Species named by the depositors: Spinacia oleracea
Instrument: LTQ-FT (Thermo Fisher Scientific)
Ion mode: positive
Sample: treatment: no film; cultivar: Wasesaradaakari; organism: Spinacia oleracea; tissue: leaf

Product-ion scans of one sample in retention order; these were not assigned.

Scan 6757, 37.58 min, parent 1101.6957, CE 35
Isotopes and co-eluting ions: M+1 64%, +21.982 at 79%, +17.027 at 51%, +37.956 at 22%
1) 339.201 (rel. 6)
2) 372.264 (rel. 3)
3) 391.228 (rel. 3)
4) 485.224 (rel. 20)
5) 486.130 (rel. 10)
6) 504.269 (rel. 5)
7) 514.369 (rel. 3)
8) 607.183 (rel. 11)
9) 647.369 (rel. 30)
10) 665.203 (rel. 100)
11) 833.736 (rel. 4)
12) 834.462 (rel. 3)
13) 859.344 (rel. 3)
14) 891.337 (rel. 6)
15) 892.290 (rel. 4)
16) 988.257 (rel. 6)
17) 1043.286 (rel. 24)
18) 1083.615 (rel. 17)

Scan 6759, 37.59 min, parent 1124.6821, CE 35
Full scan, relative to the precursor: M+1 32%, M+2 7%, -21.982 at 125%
1) 864.492 (rel. 3)
2) 899.342 (rel. 2)
3) 949.650 (rel. 2)
4) 994.633 (rel. 3)
5) 995.648 (rel. 7)
6) 1038.546 (rel. 6)
7) 1065.668 (rel. 22)
8) 1066.609 (rel. 100)
9) 1067.578 (rel. 7)
10) 1096.723 (rel. 3)
11) 1105.760 (rel. 4)
12) 1106.608 (rel. 24)
13) 1107.649 (rel. 2)

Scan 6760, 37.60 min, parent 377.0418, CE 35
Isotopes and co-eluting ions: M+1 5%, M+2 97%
1) 307.914 (rel. 64)
2) 308.959 (rel. 100)

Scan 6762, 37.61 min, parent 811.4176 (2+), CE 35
1) 665.856 (rel. 12)
2) 666.504 (rel. 14)
3) 680.092 (rel. 71)
4) 680.962 (rel. 11)
5) 722.650 (rel. 15)
6) 723.459 (rel. 5)
7) 736.636 (rel. 100)
8) 737.399 (rel. 16)
9) 788.004 (rel. 16)
10) 788.922 (rel. 5)
11) 793.164 (rel. 6)
12) 994.312 (rel. 5)
13) 1065.404 (rel. 9)
14) 1066.449 (rel. 6)
15) 1164.528 (rel. 18)
16) 1165.531 (rel. 16)
17) 1221.487 (rel. 9)
18) 1222.428 (rel. 7)

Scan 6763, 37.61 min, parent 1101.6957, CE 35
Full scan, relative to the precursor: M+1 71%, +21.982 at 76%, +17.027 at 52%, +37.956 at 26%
1) 339.154 (rel. 5)
2) 391.238 (rel. 4)
3) 485.323 (rel. 17)
4) 486.332 (rel. 10)
5) 504.105 (rel. 8)
6) 514.245 (rel. 3)
7) 536.152 (rel. 3)
8) 607.154 (rel. 12)
9) 632.217 (rel. 6)
10) 647.300 (rel. 27)
11) 665.174 (rel. 100)
12) 745.394 (rel. 3)
13) 834.266 (rel. 3)
14) 891.430 (rel. 7)
15) 892.416 (rel. 5)
16) 970.439 (rel. 3)
17) 1043.362 (rel. 17)
18) 1083.560 (rel. 25)

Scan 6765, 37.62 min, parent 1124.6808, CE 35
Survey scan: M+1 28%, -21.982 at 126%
1) 863.400 (rel. 3)
2) 864.504 (rel. 3)
3) 898.415 (rel. 2)
4) 994.554 (rel. 5)
5) 995.536 (rel. 9)
6) 1037.555 (rel. 4)
7) 1038.552 (rel. 5)
8) 1062.569 (rel. 2)
9) 1065.533 (rel. 64)
10) 1066.541 (rel. 100)
11) 1067.532 (rel. 7)
12) 1095.595 (rel. 3)
13) 1096.663 (rel. 3)
14) 1105.576 (rel. 14)
15) 1106.601 (rel. 27)

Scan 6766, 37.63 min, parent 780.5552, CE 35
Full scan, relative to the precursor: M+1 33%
1) 262.011 (rel. 12)
2) 282.156 (rel. 30)
3) 287.947 (rel. 8)
4) 355.369 (rel. 8)
5) 419.317 (rel. 17)
6) 435.520 (rel. 12)
7) 456.154 (rel. 15)
8) 500.432 (rel. 93)
9) 518.260 (rel. 12)
10) 520.493 (rel. 65)
11) 549.882 (rel. 12)
12) 572.623 (rel. 24)
13) 575.105 (rel. 9)
14) 680.107 (rel. 26)
15) 681.826 (rel. 16)
16) 697.489 (rel. 100)
17) 716.432 (rel. 10)
18) 762.420 (rel. 29)

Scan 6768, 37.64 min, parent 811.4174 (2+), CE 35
1) 665.750 (rel. 12)
2) 666.574 (rel. 15)
3) 680.034 (rel. 64)
4) 680.973 (rel. 13)
5) 722.644 (rel. 19)
6) 727.655 (rel. 8)
7) 736.554 (rel. 100)
8) 737.472 (rel. 18)
9) 788.076 (rel. 15)
10) 793.162 (rel. 9)
11) 793.909 (rel. 5)
12) 994.397 (rel. 7)
13) 1065.396 (rel. 8)
14) 1066.441 (rel. 6)
15) 1164.471 (rel. 19)
16) 1165.479 (rel. 15)
17) 1221.459 (rel. 11)
18) 1222.519 (rel. 8)

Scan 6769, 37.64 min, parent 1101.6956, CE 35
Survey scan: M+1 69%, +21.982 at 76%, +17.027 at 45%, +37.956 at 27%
1) 339.126 (rel. 5)
2) 485.280 (rel. 10)
3) 486.280 (rel. 6)
4) 504.160 (rel. 3)
5) 514.369 (rel. 3)
6) 536.294 (rel. 3)
7) 598.464 (rel. 4)
8) 607.301 (rel. 10)
9) 632.260 (rel. 3)
10) 647.204 (rel. 25)
11) 665.162 (rel. 100)
12) 873.808 (rel. 3)
13) 891.332 (rel. 5)
14) 892.276 (rel. 5)
15) 970.469 (rel. 4)
16) 988.323 (rel. 3)
17) 1043.436 (rel. 18)
18) 1083.543 (rel. 22)

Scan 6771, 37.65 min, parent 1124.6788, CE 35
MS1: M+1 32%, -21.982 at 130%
1) 863.398 (rel. 3)
2) 864.456 (rel. 4)
3) 949.506 (rel. 3)
4) 994.579 (rel. 4)
5) 995.544 (rel. 10)
6) 1038.587 (rel. 6)
7) 1062.724 (rel. 2)
8) 1065.668 (rel. 39)
9) 1066.582 (rel. 100)
10) 1067.621 (rel. 7)
11) 1096.549 (rel. 4)
12) 1105.634 (rel. 8)
13) 1106.616 (rel. 30)

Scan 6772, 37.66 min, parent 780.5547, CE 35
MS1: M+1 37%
1) 376.287 (rel. 16)
2) 439.467 (rel. 12)
3) 457.438 (rel. 10)
4) 478.572 (rel. 17)
5) 500.251 (rel. 26)
6) 502.304 (rel. 24)
7) 518.500 (rel. 22)
8) 520.296 (rel. 30)
9) 639.511 (rel. 9)
10) 680.338 (rel. 20)
11) 697.253 (rel. 100)
12) 698.300 (rel. 33)
13) 699.216 (rel. 28)
14) 721.505 (rel. 12)
15) 744.700 (rel. 10)
16) 758.389 (rel. 14)
17) 763.484 (rel. 17)
18) 764.392 (rel. 14)

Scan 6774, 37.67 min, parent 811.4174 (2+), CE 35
1) 666.015 (rel. 21)
2) 666.972 (rel. 6)
3) 679.755 (rel. 34)
4) 680.476 (rel. 47)
5) 722.639 (rel. 18)
6) 723.615 (rel. 5)
7) 727.617 (rel. 6)
8) 736.538 (rel. 100)
9) 737.453 (rel. 16)
10) 787.786 (rel. 8)
11) 788.537 (rel. 11)
12) 793.283 (rel. 5)
13) 994.384 (rel. 5)
14) 1065.399 (rel. 11)
15) 1164.490 (rel. 22)
16) 1165.492 (rel. 15)
17) 1221.515 (rel. 10)
18) 1222.481 (rel. 9)
